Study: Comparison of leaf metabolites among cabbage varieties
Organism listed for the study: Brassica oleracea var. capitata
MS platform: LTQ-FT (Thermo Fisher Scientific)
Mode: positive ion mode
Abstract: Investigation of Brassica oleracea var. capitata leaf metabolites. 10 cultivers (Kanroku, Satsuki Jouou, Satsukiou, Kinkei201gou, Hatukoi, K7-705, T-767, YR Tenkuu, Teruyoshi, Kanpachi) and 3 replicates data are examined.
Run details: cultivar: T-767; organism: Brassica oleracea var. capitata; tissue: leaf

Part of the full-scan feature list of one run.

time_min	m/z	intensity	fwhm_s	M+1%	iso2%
23.27	143.118	1.3e4	20	-	-
23.27	142.097	1.1e4	46	-	-
23.27	267.236	8.7e3	20	-	-
23.30	425.596	2.9e4	10	-	-
23.30	808.151	1.7e4	10	-	-
23.30	1188.033	1.5e4	10	-	-
23.30	811.902	8.2e3	16	-	-
23.33	1363.510	2.4e4	8	-	-
23.36	810.955	7.3e3	23	-	-
23.41	336.105	2.7e4	12	-	-
23.41	353.126	2.1e4	12	-	-
23.41	336.100	2.0e4	14	-	-
23.41	380.022	1.9e4	33	-	-
23.41	713.135	1.8e4	10	-	-
23.41	711.138	1.8e4	9	-	-
23.44	391.041	3.2e4	10	-	-
23.44	391.035	2.7e4	9	-	-
23.44	381.035	2.4e4	16	-	-
23.47	611.276	6.3e3	19	-	-
23.50	379.043	7.4e3	18	-	-
23.54	470.356	2.2e4	56	-	-
23.54	1104.704	1.0e4	32	-	-
23.54	1118.764	9.6e3	90	-	-
23.62	492.207	2.6e4	7	-	-
23.62	471.136	2.5e4	15	-	-
23.62	381.035	2.3e4	9	-	-
23.62	224.185	1.8e4	13	-	-
23.62	541.280	1.7e4	13	-	-
23.62	198.185	1.3e4	57	-	-
23.68	223.590	1.1e4	19	-	-
23.68	540.604	8.4e3	15	126	-
23.68	382.019	7.4e3	16	-	-
23.68	172.133	6.0e3	21	-	-
23.72	239.211	1.0e4	24	-	-
23.72	199.029	8.9e3	17	-	-
23.75	324.206	6.9e3	37	-	-
23.79	381.035	2.6e4	30	-	-
23.84	657.265	8.7e3	17	-	-
23.87	811.878	6.2e3	33	-	-
23.91	195.087	1.6e4	16	-	-
23.91	811.438	7.8e3	28	-	-
23.94	811.905	1.8e4	24	-	-
23.94	609.315	6.2e3	29	-	-
23.97	1102.619	8.2e3	34	-	-
23.97	834.908	6.9e3	20	-	-
24.01	143.118	1.2e4	41	-	-
24.06	531.170	3.2e4	15	-	-
24.06	249.206	1.8e4	16	-	-
24.06	1121.730	1.5e4	75	-	-
24.06	540.604	1.4e4	34	-	-
24.06	359.743	1.1e4	18	-	-
24.06	1123.596	9.7e3	39	-	-
24.09	470.356	2.2e4	13	-	-
24.09	610.273	2.0e4	65	-	-
24.09	1119.649	1.4e4	43	-	-
24.12	1146.752	2.1e4	54	-	-
24.12	266.228	1.0e4	171	-	-
24.12	469.340	9.7e3	37	-	-
24.16	224.185	2.0e4	47	-	-
24.16	143.118	1.5e4	39	-	-
24.16	378.050	6.7e3	8	-	-
24.19	308.000	1.4e4	99	-	-
24.19	607.264	6.8e3	17	-	-
24.23	1132.736	1.0e4	61	-	-
24.23	223.585	7.9e3	17	-	-
24.28	249.206	2.2e4	24	-	-
24.28	818.913	1.8e4	28	-	-
24.31	470.356	3.0e4	115	-	-
24.31	612.208	2.2e4	26	-	-
24.34	1118.645	1.8e4	184	-	-
24.34	239.212	8.7e3	28	-	-
24.37	142.097	1.2e4	32	-	-
24.37	1102.619	1.1e4	39	-	-
24.41	195.087	1.3e4	20	-	-
24.49	551.852	1.6e4	23	-	-
24.49	199.029	1.2e4	19	-	-
24.49	294.264	1.0e4	73	-	-
24.52	495.113	1.1e4	15	-	-
24.52	235.154	7.2e3	24	-	-
24.59	539.622	1.6e4	35	-	-
24.59	539.605	1.2e4	37	-	-
24.59	377.045	8.3e3	15	-	-
24.63	381.035	2.2e4	11	-	-
24.66	459.222	3.1e4	7	-	-
24.71	541.281	1.9e4	63	-	-
24.71	269.809	1.4e4	30	-	-
24.71	612.289	1.0e4	63	-	-
24.74	269.814	1.3e4	22	-	-
24.74	811.899	1.3e4	22	-	-
24.78	249.206	1.7e4	26	-	-
24.78	610.306	8.4e3	52	-	-
24.81	381.035	3.0e4	39	-	-
24.81	382.029	2.1e4	44	-	-
24.81	380.036	1.4e4	44	-	-
24.81	308.000	1.2e4	18	-	-
24.81	379.043	9.6e3	45	-	-
24.84	359.749	1.5e4	66	-	-
24.84	641.270	1.4e4	79	-	-
24.84	239.212	8.2e3	41	-	-
24.88	540.593	8.2e3	28	-	-
24.93	551.853	1.5e4	62	-	-
24.93	142.097	1.3e4	21	-	-
24.93	810.955	9.8e3	42	-	-
24.96	224.185	2.3e4	11	-	-
24.96	199.029	1.2e4	31	-	-
25.00	266.235	6.6e3	13	-	-
25.03	608.136	3.2e4	9	-	-
25.03	308.000	1.3e4	8	-	-
25.15	198.185	1.3e4	34	-	-
25.18	195.087	1.5e4	63	-	-
25.18	381.026	5.9e3	20	-	-
25.21	528.625	3.3e4	8	-	-
25.21	1495.750	1.9e4	162	-	-
25.21	142.097	1.2e4	13	-	-
25.25	143.118	9.9e3	32	-	-
25.28	308.000	1.6e4	22	-	-
25.28	324.207	9.7e3	13	-	-
25.28	811.880	6.6e3	21	-	-
25.31	223.594	1.3e4	15	-	-
25.31	309.997	1.3e4	37	-	-
25.31	223.590	1.2e4	35	-	-
25.31	235.173	7.5e3	55	-	-
25.36	812.418	1.5e4	39	-	-
25.36	540.604	1.5e4	17	-	-
25.36	142.097	1.2e4	18	-	-
25.40	381.035	2.8e4	23	-	-
25.43	469.339	7.6e3	13	-	-
25.43	266.228	7.4e3	13	-	-
25.47	143.118	9.4e3	15	-	-
25.54	382.029	2.4e4	28	-	-
25.54	249.206	2.1e4	51	-	-
25.54	707.204	1.5e4	9	-	-
25.54	308.000	9.4e3	17	-	-
25.54	236.177	5.1e3	33	-	-
25.59	378.017	6.5e3	17	-	-
25.62	223.591	1.3e4	15	-	-
25.62	143.118	9.8e3	11	-	-
25.62	810.451	8.3e3	19	-	-
25.65	610.212	2.6e4	11	46	-
25.65	224.185	1.9e4	50	-	-
25.69	834.406	1.3e4	26	-	-
25.69	1140.651	1.1e4	16	-	-
25.69	609.236	7.8e3	30	-	-
25.72	249.206	1.6e4	9	-	-
25.72	198.185	1.1e4	46	-	-
25.72	143.118	1.1e4	17	-	-
25.75	359.748	1.4e4	24	-	-
25.75	1132.738	1.1e4	11	-	-
25.75	224.012	8.7e3	15	-	-
25.80	540.939	9.4e3	15	-	-
25.80	1118.765	7.1e3	11	-	-
25.84	269.812	1.5e4	22	-	-
25.84	359.753	1.4e4	15	-	-
25.84	359.742	1.1e4	22	-	-
25.87	811.401	2.7e4	39	-	-
25.87	223.586	8.0e3	15	-	-
25.90	381.035	2.3e4	18	-	-
25.90	142.097	1.3e4	24	-	-
25.90	810.452	8.9e3	44	-	-
25.94	380.036	1.4e4	24	-	-
25.94	308.000	1.2e4	22	-	-
25.94	267.236	9.8e3	64	-	-
25.94	1119.766	6.6e3	30	-	-
25.97	707.218	8.5e3	13	-	-
26.02	811.440	6.6e3	24	-	-
26.05	1118.765	9.5e3	41	-	-
26.09	493.116	1.0e4	32	-	-
26.12	540.593	1.1e4	59	-	-
26.12	541.273	9.4e3	18	-	-
26.16	469.347	1.0e4	137	-	-
26.28	610.274	1.9e4	17	-	-
26.28	308.000	1.3e4	26	-	-
26.31	381.035	2.8e4	24	-	-
26.31	541.280	2.3e4	13	-	-
26.31	143.118	1.1e4	56	-	-
26.34	382.028	1.6e4	15	-	-
26.34	540.604	1.3e4	26	-	-
26.34	266.228	9.4e3	110	-	-
26.34	324.207	7.4e3	11	-	-
26.38	282.279	8.7e3	17	-	-
26.38	611.260	6.3e3	9	-	-
26.41	249.206	1.7e4	39	-	-
26.41	224.185	1.6e4	11	-	-
26.46	551.852	1.3e4	34	-	-
26.46	811.878	7.4e3	57	-	-
26.49	224.185	3.6e4	7	-	-
26.49	207.159	1.7e4	20	-	-
26.53	382.029	1.9e4	26	-	-
26.53	195.087	9.1e3	26	-	-
26.53	810.954	7.2e3	15	-	-
26.59	223.586	1.3e4	32	-	-
26.59	224.181	7.1e3	17	-	-
26.63	308.000	1.3e4	22	-	-
26.63	142.097	1.1e4	37	-	-
26.63	1102.621	1.0e4	33	-	-
26.63	469.339	9.9e3	44	-	-
26.63	379.043	9.4e3	18	-	-
26.63	1124.599	7.0e3	36	-	-
26.68	198.185	1.2e4	28	-	-
26.68	1123.722	7.8e3	11	-	-
